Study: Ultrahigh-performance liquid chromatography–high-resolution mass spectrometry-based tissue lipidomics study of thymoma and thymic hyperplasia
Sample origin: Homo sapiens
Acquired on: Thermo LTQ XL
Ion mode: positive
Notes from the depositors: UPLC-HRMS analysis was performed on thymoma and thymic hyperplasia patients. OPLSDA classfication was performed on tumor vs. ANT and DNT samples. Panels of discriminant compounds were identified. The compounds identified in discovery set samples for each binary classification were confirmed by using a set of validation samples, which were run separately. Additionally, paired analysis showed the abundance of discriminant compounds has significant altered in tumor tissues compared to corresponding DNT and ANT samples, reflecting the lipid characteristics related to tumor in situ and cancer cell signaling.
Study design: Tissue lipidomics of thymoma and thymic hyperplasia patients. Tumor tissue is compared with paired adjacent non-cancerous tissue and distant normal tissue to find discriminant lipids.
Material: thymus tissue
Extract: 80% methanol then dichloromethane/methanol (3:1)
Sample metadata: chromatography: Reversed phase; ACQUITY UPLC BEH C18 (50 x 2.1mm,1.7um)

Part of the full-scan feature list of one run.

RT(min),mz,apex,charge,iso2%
12.74,749.623,6.1e3,-,-
12.74,200.038,5.6e3,-,-
12.74,115.086,2.9e3,-,-
12.74,800.149,2.9e3,-,-
12.76,384.375,3.7e3,-,-
12.76,384.380,3.2e3,-,-
12.76,130.122,3.1e3,-,-
12.77,283.019,3.1e3,-,-
12.81,116.081,6.8e3,-,-
12.81,385.343,4.4e3,-,-
12.81,119.089,4.4e3,-,-
12.81,338.334,4.3e3,-,-
12.83,748.620,1.6e4,-,-
12.83,273.254,1.1e4,1,-
12.83,850.666,4.5e3,-,-
12.85,139.050,4.5e3,-,-
12.85,151.096,3.3e3,-,-
12.85,280.265,2.8e3,-,-
12.86,662.571,1.6e4,1,14
12.86,198.166,8.1e3,-,-
12.86,690.601,5.6e3,-,-
12.86,200.038,5.4e3,-,-
12.86,782.605,4.6e3,-,-
12.86,800.144,3.1e3,-,-
12.86,429.373,2.9e3,-,-
12.90,471.451,3.1e3,-,-
12.90,338.319,2.9e3,-,-
12.92,384.356,1.5e4,-,-
12.92,430.399,2.8e3,-,-
12.92,799.639,2.8e3,-,-
12.93,640.587,2.4e4,1,-
12.93,198.162,7.2e3,-,-
12.95,617.510,9.8e3,1,-
12.95,633.484,6.4e3,1,-
12.97,774.636,1.2e4,-,-
12.97,494.528,7.7e3,-,-
12.97,237.112,5.0e3,-,-
12.97,773.650,3.1e3,-,-
12.99,429.432,3.2e3,-,-
13.00,824.651,4.7e3,1,-
13.00,430.419,3.3e3,-,-
13.04,429.523,3.6e3,-,-
13.06,666.602,2.1e4,1,-
13.06,384.336,1.6e4,-,-
13.06,429.394,1.2e4,1,-
13.06,384.370,5.2e3,-,-
13.06,178.037,4.3e3,-,-
13.06,429.367,4.2e3,-,-
13.06,385.363,4.1e3,-,-
13.06,704.557,3.6e3,-,-
13.06,312.362,3.4e3,-,-
13.06,384.379,3.4e3,-,-
13.06,624.628,3.0e3,-,-
13.09,643.526,6.4e3,1,-
13.09,775.639,6.0e3,-,-
13.09,174.128,4.4e3,-,-
13.09,798.636,3.4e3,-,-
13.11,198.162,7.9e3,-,-
13.11,429.378,4.3e3,-,-
13.11,384.323,3.6e3,-,-
13.13,157.134,4.1e3,-,-
13.13,760.226,4.0e3,-,-
13.14,876.682,6.8e3,-,-
13.14,659.500,5.7e3,-,-
13.14,338.329,5.7e3,-,-
13.14,384.372,4.4e3,-,-
13.14,146.081,2.8e3,-,-
13.20,782.595,3.5e3,-,-
13.20,806.604,3.4e3,-,-
13.20,158.118,3.2e3,-,-
13.21,877.687,5.1e3,-,-
13.23,200.040,5.7e3,-,-
13.23,115.086,2.8e3,-,-
13.25,238.095,7.3e3,-,-
13.25,117.146,3.4e3,-,-
13.27,385.360,4.4e3,-,-
13.27,429.366,3.2e3,-,-
13.27,121.124,3.0e3,-,-
13.27,384.381,2.8e3,-,-
13.28,130.159,2.9e4,-,-
13.28,780.589,2.1e4,1,-
13.28,131.118,3.9e3,-,-
13.34,384.338,1.2e4,-,-
13.34,623.644,1.1e4,-,-
13.34,168.016,3.2e3,-,-
13.35,178.159,3.6e3,-,-
13.39,429.396,1.1e4,-,-
13.39,338.332,6.7e3,1,-
13.39,624.647,6.2e3,-,-
13.39,338.324,4.3e3,-,-
13.39,429.426,3.7e3,-,-
13.39,151.096,3.5e3,-,-
13.39,286.238,2.9e3,-,-
13.42,171.067,5.0e3,-,-
13.44,429.433,4.1e3,-,-
13.46,152.071,4.6e3,-,-
13.48,436.349,3.0e3,-,-
13.48,429.438,2.9e3,-,-
13.48,800.156,2.8e3,-,-
13.50,429.415,1.3e4,-,-
13.50,157.134,6.3e3,-,-
13.51,160.181,4.2e3,-,-
13.51,662.571,3.9e3,1,-
13.51,181.101,2.9e3,-,-
13.55,339.333,2.8e3,-,-
13.57,428.391,3.6e3,-,-
13.57,665.589,3.4e3,-,-
13.58,174.055,4.0e3,-,-
13.58,161.107,3.3e3,-,-
13.64,384.336,1.4e4,1,-
13.64,286.927,5.0e3,-,-
13.64,100.075,4.1e3,-,-
13.64,429.367,3.8e3,-,-
13.65,198.168,8.0e3,-,-
13.65,212.150,4.5e3,-,-
13.67,200.037,5.3e3,-,-
13.71,296.186,3.3e3,-,-
13.71,853.686,2.9e3,-,-
13.72,384.310,2.9e3,-,-
13.72,630.616,2.8e3,-,-
13.76,789.668,2.8e3,-,-
13.78,280.264,3.7e3,-,-
13.81,816.692,5.9e3,-,-
13.83,429.386,6.3e3,-,-
13.83,852.682,4.7e3,-,-
13.83,274.019,3.6e3,-,-
13.83,455.420,3.2e3,-,-
13.85,429.396,1.2e4,1,-
13.85,835.665,3.4e3,-,-
13.86,458.439,7.8e3,-,-
13.86,429.429,5.4e3,-,-
13.86,200.046,3.4e3,-,-
13.88,815.690,4.1e4,-,-
13.88,338.328,6.5e3,-,-
13.88,152.071,6.5e3,-,-
13.88,576.570,3.3e3,-,-
13.90,200.041,8.0e3,-,-
13.90,429.367,5.3e3,-,-
13.90,429.490,5.1e3,-,-
13.90,387.357,3.7e3,-,-
13.90,966.340,3.4e3,-,-
13.90,860.563,3.3e3,-,-
13.91,756.589,1.8e4,1,16
13.91,790.631,1.7e4,-,-
13.91,639.639,4.7e3,-,-
13.91,800.153,4.2e3,-,-
13.91,330.264,3.5e3,-,-
13.91,139.058,3.0e3,-,-
13.93,572.441,6.8e3,-,-
13.93,384.309,4.2e3,-,-
13.93,413.311,3.6e3,-,-
13.93,580.593,3.2e3,-,-
13.95,790.674,1.3e4,-,-
13.95,384.384,5.1e3,-,-
13.95,401.410,3.9e3,-,-
13.95,146.081,3.3e3,-,-
13.95,111.055,3.2e3,-,-
13.96,791.633,8.7e3,-,-
13.96,691.670,7.9e3,1,-
13.96,809.649,6.1e3,-,-
13.96,428.390,3.5e3,-,-
13.96,728.568,3.4e3,-,-
13.96,429.440,3.1e3,-,-
13.98,429.392,1.4e4,1,-
13.98,444.423,3.6e3,-,-
13.98,107.352,3.0e3,-,-
14.00,429.378,5.5e3,-,-
14.00,385.363,4.7e3,-,-
14.00,152.071,4.5e3,-,-
14.00,455.419,3.1e3,-,-
14.01,151.061,3.5e3,-,-
14.01,732.591,3.0e3,-,-
14.01,747.574,2.9e3,-,-
14.01,792.649,2.8e3,-,-
14.01,192.138,2.8e3,-,-
14.03,384.336,2.7e4,1,-
14.03,816.646,1.9e4,1,16
14.03,768.689,1.2e4,1,-
14.03,198.163,1.1e4,-,-
14.03,200.038,8.5e3,-,-
14.03,648.619,5.9e3,-,-
14.03,857.630,5.8e3,-,-
14.03,429.433,4.3e3,-,-
14.03,628.602,3.7e3,-,-
14.03,624.647,3.1e3,-,-
14.03,640.576,3.0e3,-,-
14.03,424.301,2.9e3,-,-
14.03,458.444,2.8e3,-,-
14.05,665.654,1.3e4,1,-
14.05,338.333,8.2e3,-,-
14.05,429.373,7.9e3,-,-
14.05,642.578,4.8e3,1,-
14.05,331.340,4.1e3,-,-
14.05,431.383,3.6e3,-,-
14.06,384.366,8.8e3,-,-
14.06,384.388,4.9e3,-,-
14.06,312.363,4.7e3,-,-
14.06,839.698,4.6e3,1,-
14.06,604.601,4.0e3,-,-
14.06,769.692,3.3e3,-,-
14.06,729.563,3.3e3,-,-
14.06,445.400,3.1e3,-,-
14.06,128.070,3.1e3,-,-
14.08,431.411,2.8e4,-,-
14.08,415.389,6.5e3,-,-
14.08,384.313,4.3e3,-,-
14.08,800.140,4.3e3,-,-
14.08,384.303,3.6e3,-,-
14.08,791.648,3.0e3,-,-
14.10,429.392,1.3e4,1,-
14.10,384.318,5.1e3,-,-
14.10,813.652,3.4e3,-,-
14.11,429.420,1.5e4,1,-
14.11,664.586,6.9e3,-,-
14.11,602.587,5.3e3,1,-
14.11,339.337,4.1e3,-,-
14.11,300.202,3.0e3,-,-
14.13,516.425,4.4e3,-,-
14.13,284.332,3.4e3,-,-
14.15,457.436,3.6e4,-,-
14.15,384.323,8.0e3,-,-
14.15,386.360,4.0e3,-,-
14.15,256.264,3.4e3,-,-
14.16,338.328,1.0e4,-,-
14.16,782.604,6.1e3,-,-
14.16,145.017,3.6e3,-,-
14.16,117.138,2.9e3,-,-
14.18,924.741,1.4e4,1,29
14.18,408.335,4.0e3,-,-
14.18,432.415,3.4e3,-,-
14.20,896.711,1.9e4,1,27
14.20,198.165,1.0e4,-,-
14.20,429.466,5.8e3,-,-
14.20,429.372,5.6e3,-,-
14.20,488.393,5.0e3,-,-
14.20,606.618,3.5e3,-,-
14.20,817.663,3.2e3,-,-
14.20,808.664,3.1e3,-,-
14.21,891.883,1.0e4,1,-
14.21,845.877,4.4e3,-,-
14.21,384.392,4.1e3,-,-
14.21,384.401,3.5e3,-,-
14.21,783.608,2.9e3,-,-
14.21,384.296,2.8e3,-,-
14.21,618.428,2.8e3,-,-
14.23,654.567,3.2e3,-,-
14.25,680.582,2.2e4,1,-
14.25,384.325,1.1e4,-,-
14.25,810.679,9.5e3,-,-
14.25,676.678,6.1e3,-,-
14.25,429.437,4.8e3,-,-
14.25,338.321,4.0e3,-,-
14.25,845.886,3.7e3,-,-
14.25,787.640,3.4e3,-,-
14.25,508.556,3.4e3,-,-
14.25,328.285,3.3e3,-,-
14.25,144.065,3.3e3,-,-
14.26,708.612,1.4e4,1,-
14.26,842.662,5.2e3,1,-
14.26,790.644,4.3e3,-,-
14.26,787.696,4.2e3,-,-
14.26,800.614,3.7e3,-,-
14.26,312.363,3.2e3,-,-
14.26,232.050,2.9e3,-,-
14.28,774.599,1.2e4,1,-
14.28,368.425,8.3e3,-,-
14.28,810.695,4.9e3,-,-
14.28,270.316,3.1e3,-,-
14.28,835.666,3.0e3,-,-
14.28,331.340,2.9e3,-,-
14.28,426.320,2.8e3,-,-
14.30,784.665,2.1e4,1,16
14.30,706.596,1.2e4,1,-
14.30,200.039,7.6e3,-,-
14.30,385.360,5.9e3,-,-
14.30,813.714,5.8e3,-,-
14.30,824.615,5.0e3,-,-
14.30,355.368,4.1e3,-,-
14.30,141.114,3.6e3,-,-
14.31,675.675,1.5e4,-,-
14.31,734.628,6.9e3,1,-
14.31,615.578,5.3e3,-,-
14.31,800.153,4.3e3,-,-
14.31,139.058,3.4e3,-,-
14.31,386.360,2.9e3,-,-
14.33,172.133,6.4e3,-,-
14.33,383.400,5.1e3,-,-
14.33,592.602,5.0e3,-,-
14.33,334.112,3.5e3,-,-
14.35,223.149,1.4e4,-,-
14.35,198.168,1.0e4,-,-
14.35,429.461,4.7e3,-,-
14.35,339.332,3.4e3,-,-
14.36,815.700,1.6e4,1,-
14.36,429.455,4.6e3,-,-
14.36,161.107,3.1e3,-,-
14.38,966.281,4.0e3,-,-
14.38,618.421,3.0e3,-,-
14.40,296.186,3.5e3,-,-
14.40,779.658,3.0e3,-,-
14.40,892.888,2.8e3,-,-
14.41,789.685,2.0e4,-,-
14.41,494.564,7.5e3,-,-
14.41,338.329,7.2e3,-,-
14.41,767.698,5.7e3,-,-
14.41,876.681,5.5e3,1,-
14.41,193.974,4.2e3,-,-
14.41,736.607,3.6e3,-,-
14.41,147.055,3.0e3,-,-
14.41,551.305,2.9e3,-,-
14.41,129.102,2.8e3,-,-
14.43,267.983,9.2e3,-,-
14.43,113.071,4.3e3,-,-
14.43,146.081,3.2e3,-,-
14.43,139.123,2.8e3,-,-
14.45,200.041,7.4e3,-,-
14.45,384.375,5.9e3,-,-
14.45,429.376,5.9e3,-,-
14.45,151.061,4.4e3,-,-
14.45,966.295,3.8e3,-,-
14.45,788.626,3.3e3,-,-
14.45,1000.785,2.8e3,-,-
14.46,790.686,1.1e4,1,-
14.46,800.614,5.1e3,1,-
14.48,752.638,7.7e3,-,-
14.48,200.044,6.5e3,-,-
14.48,774.636,4.2e3,-,-
14.48,640.622,3.7e3,-,-
14.48,1048.801,2.9e3,-,-
14.48,782.604,2.8e3,-,-
14.50,134.987,1.0e4,-,-
14.50,608.596,8.6e3,-,-
14.50,740.639,5.4e3,-,-
14.50,790.699,4.3e3,-,-
14.50,209.154,4.0e3,-,-
14.50,124.039,3.4e3,-,-
14.51,786.599,6.4e3,-,-
14.51,800.651,4.0e3,-,-
14.51,209.097,3.2e3,-,-
14.53,604.601,4.5e3,-,-
14.53,599.579,4.5e3,-,-
14.53,722.648,3.3e3,-,-
14.53,404.313,3.0e3,-,-
14.55,634.612,2.6e4,1,-
14.55,778.654,5.0e3,-,-
14.55,792.683,3.7e3,-,-
14.55,754.654,2.9e3,-,-
14.56,878.699,2.7e4,1,17
14.56,205.075,1.8e4,-,-
14.56,312.017,5.1e3,-,-
14.56,827.698,5.1e3,-,-
14.56,624.628,4.2e3,-,-
14.56,212.149,3.7e3,-,-
14.56,330.264,3.1e3,-,-
14.58,384.336,2.2e4,1,-
14.58,130.086,1.0e4,-,-
14.58,384.331,8.5e3,-,-
14.58,776.651,5.8e3,-,-
14.58,767.658,5.3e3,-,-
14.58,385.361,5.3e3,-,-
14.58,835.640,3.9e3,-,-
14.58,430.394,3.8e3,-,-
14.58,284.295,3.8e3,-,-
14.58,829.685,3.3e3,-,-
14.58,117.138,3.1e3,-,-
14.60,614.571,1.7e4,-,-
14.60,522.596,1.0e4,1,-
14.60,200.036,5.9e3,-,-
14.60,460.268,5.4e3,-,-
14.60,753.642,4.2e3,-,-
14.60,384.309,3.8e3,-,-
14.61,666.602,1.3e4,1,-
14.61,852.682,1.0e4,1,-
14.61,645.542,9.2e3,1,-
14.61,384.322,6.6e3,-,-
14.61,904.713,5.1e3,1,-
14.61,660.639,5.0e3,-,-
14.61,793.672,4.7e3,-,-
14.61,789.696,4.1e3,-,-
14.61,661.515,3.8e3,-,-
14.61,265.144,3.6e3,-,-
14.61,283.283,3.5e3,-,-
14.61,768.671,3.4e3,-,-
14.61,821.705,3.3e3,-,-
14.61,197.027,2.9e3,-,-
14.63,668.619,1.1e4,1,-
14.63,780.633,9.6e3,-,-
14.63,213.005,5.1e3,-,-
14.63,384.389,3.0e3,-,-
14.63,426.321,2.9e3,-,-
14.63,142.050,2.9e3,-,-
14.65,766.654,1.0e4,-,-
14.65,685.435,4.0e3,-,-
14.65,187.047,4.0e3,-,-
14.65,826.670,3.1e3,-,-
14.65,618.422,3.1e3,-,-
14.65,186.149,2.9e3,-,-
14.66,758.604,1.8e4,1,-
14.66,677.691,1.2e4,1,-
14.66,808.620,1.0e4,1,-
